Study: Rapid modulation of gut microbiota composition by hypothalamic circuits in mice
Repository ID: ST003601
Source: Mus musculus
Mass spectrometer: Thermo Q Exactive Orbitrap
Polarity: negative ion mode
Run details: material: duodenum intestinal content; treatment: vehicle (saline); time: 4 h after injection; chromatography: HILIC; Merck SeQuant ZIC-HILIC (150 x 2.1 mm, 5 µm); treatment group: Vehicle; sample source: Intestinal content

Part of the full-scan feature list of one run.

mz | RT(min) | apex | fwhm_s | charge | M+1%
885.552 | 6.56 | 1.7e5 | 23 | - | -
161.010 | 6.56 | 1.4e5 | 20 | - | -
509.224 | 6.56 | 1.2e5 | 13 | - | -
467.302 | 6.56 | 4.1e4 | 50 | - | -
173.058 | 6.56 | 3.0e4 | 13 | - | -
762.511 | 6.61 | 4.3e5 | 13 | - | -
857.522 | 6.61 | 9.2e4 | 20 | - | -
144.031 | 6.61 | 8.2e4 | 27 | - | -
155.875 | 6.61 | 3.4e4 | 43 | - | -
738.509 | 6.67 | 5.7e5 | 13 | 1 | 47
302.599 | 6.67 | 1.2e5 | 13 | - | -
740.524 | 6.73 | 6.1e5 | 13 | - | -
80.966 | 6.73 | 9.2e4 | 13 | - | -
178.052 | 6.73 | 5.3e4 | 118 | - | -
102.021 | 6.73 | 5.0e4 | 23 | - | -
187.098 | 6.73 | 4.0e4 | 17 | - | -
193.036 | 6.73 | 3.8e4 | 56 | - | -
91.002 | 6.78 | 7.6e5 | 29 | - | -
714.509 | 6.78 | 5.7e5 | 13 | 1 | 39
549.160 | 6.83 | 1.9e5 | 26 | - | -
833.519 | 6.89 | 4.4e5 | 13 | - | -
128.825 | 6.89 | 3.5e5 | 13 | - | -
514.604 | 6.89 | 2.4e5 | 20 | - | -
861.553 | 6.89 | 2.3e5 | 26 | 1 | 53
496.271 | 6.89 | 1.2e5 | 19 | - | -
271.128 | 6.89 | 1.2e5 | 23 | - | -
514.347 | 6.94 | 4.5e5 | 13 | - | -
513.973 | 6.94 | 2.3e5 | 20 | - | -
79.954 | 6.94 | 3.9e4 | 20 | - | -
706.314 | 6.99 | 8.1e5 | 16 | - | -
528.262 | 7.05 | 9.4e5 | 13 | 1 | 34
85.030 | 7.05 | 6.7e5 | 16 | - | -
194.998 | 7.05 | 2.7e5 | 10 | - | -
453.308 | 7.05 | 1.7e5 | 10 | - | -
91.990 | 7.05 | 1.5e5 | 26 | - | -
251.077 | 7.05 | 1.4e5 | 13 | - | -
218.050 | 7.05 | 9.8e4 | 19 | - | -
183.056 | 7.05 | 5.3e4 | 66 | - | -
342.240 | 7.10 | 8.4e5 | 13 | - | -
134.866 | 7.10 | 7.6e5 | 19 | - | -
135.972 | 7.10 | 7.5e5 | 49 | - | -
208.986 | 7.10 | 7.2e5 | 16 | - | -
86.000 | 7.10 | 7.0e5 | 66 | - | -
257.078 | 7.10 | 3.9e5 | 10 | - | -
210.984 | 7.10 | 3.9e5 | 16 | - | -
182.983 | 7.10 | 3.4e5 | 36 | - | -
325.041 | 7.10 | 3.1e5 | 13 | - | -
147.031 | 7.10 | 2.9e5 | 20 | - | -
279.035 | 7.10 | 2.6e5 | 13 | - | -
83.014 | 7.10 | 2.4e5 | 13 | - | -
182.981 | 7.10 | 2.4e5 | 88 | - | -
295.031 | 7.10 | 2.1e5 | 13 | - | -
168.068 | 7.10 | 2.0e5 | 29 | - | -
100.013 | 7.10 | 1.8e5 | 16 | - | -
352.924 | 7.10 | 1.6e5 | 16 | - | -
354.921 | 7.10 | 1.6e5 | 13 | - | -
178.978 | 7.10 | 1.2e5 | 75 | - | -
100.005 | 7.10 | 1.2e5 | 20 | - | -
409.236 | 7.10 | 1.1e5 | 42 | - | -
118.905 | 7.10 | 8.0e4 | 39 | - | -
73.971 | 7.10 | 7.6e4 | 62 | - | -
72.993 | 7.10 | 6.4e4 | 66 | - | -
211.029 | 7.10 | 5.4e4 | 16 | - | -
453.284 | 7.10 | 5.0e4 | 20 | - | -
118.017 | 7.10 | 4.6e4 | 16 | - | -
320.960 | 7.16 | 7.5e5 | 13 | - | -
132.993 | 7.16 | 7.2e5 | 62 | - | -
71.014 | 7.16 | 4.3e5 | 30 | - | -
489.140 | 7.16 | 3.6e5 | 10 | - | -
250.003 | 7.16 | 3.5e5 | 13 | - | -
263.040 | 7.16 | 3.2e5 | 13 | - | -
337.041 | 7.16 | 3.0e5 | 13 | - | -
211.002 | 7.16 | 2.9e5 | 16 | - | -
433.236 | 7.16 | 2.3e5 | 36 | - | -
242.052 | 7.16 | 2.1e5 | 13 | - | -
228.982 | 7.16 | 2.0e5 | 30 | - | -
374.210 | 7.16 | 1.9e5 | 20 | - | -
273.020 | 7.16 | 1.8e5 | 62 | - | -
160.843 | 7.16 | 1.7e5 | 13 | - | -
309.046 | 7.16 | 1.3e5 | 16 | - | -
118.006 | 7.16 | 9.8e4 | 131 | - | -
146.019 | 7.16 | 8.6e4 | 20 | - | -
113.001 | 7.16 | 7.4e4 | 88 | - | -
110.001 | 7.16 | 6.9e4 | 20 | - | -
182.923 | 7.16 | 6.6e4 | 43 | - | -
131.073 | 7.16 | 6.5e4 | 43 | - | -
296.982 | 7.16 | 6.1e4 | 36 | - | -
187.862 | 7.16 | 6.1e4 | 13 | - | -
300.952 | 7.16 | 6.1e4 | 26 | - | -
63.993 | 7.16 | 5.7e4 | 39 | - | -
126.032 | 7.16 | 5.3e4 | 13 | - | -
88.005 | 7.16 | 5.1e4 | 43 | - | -
205.036 | 7.16 | 4.7e4 | 16 | - | -
114.991 | 7.16 | 4.4e4 | 26 | - | -
178.816 | 7.21 | 6.6e5 | 23 | - | -
340.224 | 7.21 | 4.8e5 | 16 | - | -
176.818 | 7.21 | 3.8e5 | 20 | - | -
66.010 | 7.21 | 2.7e5 | 66 | - | -
169.052 | 7.21 | 2.3e5 | 69 | - | -
168.015 | 7.21 | 2.2e5 | 13 | - | -
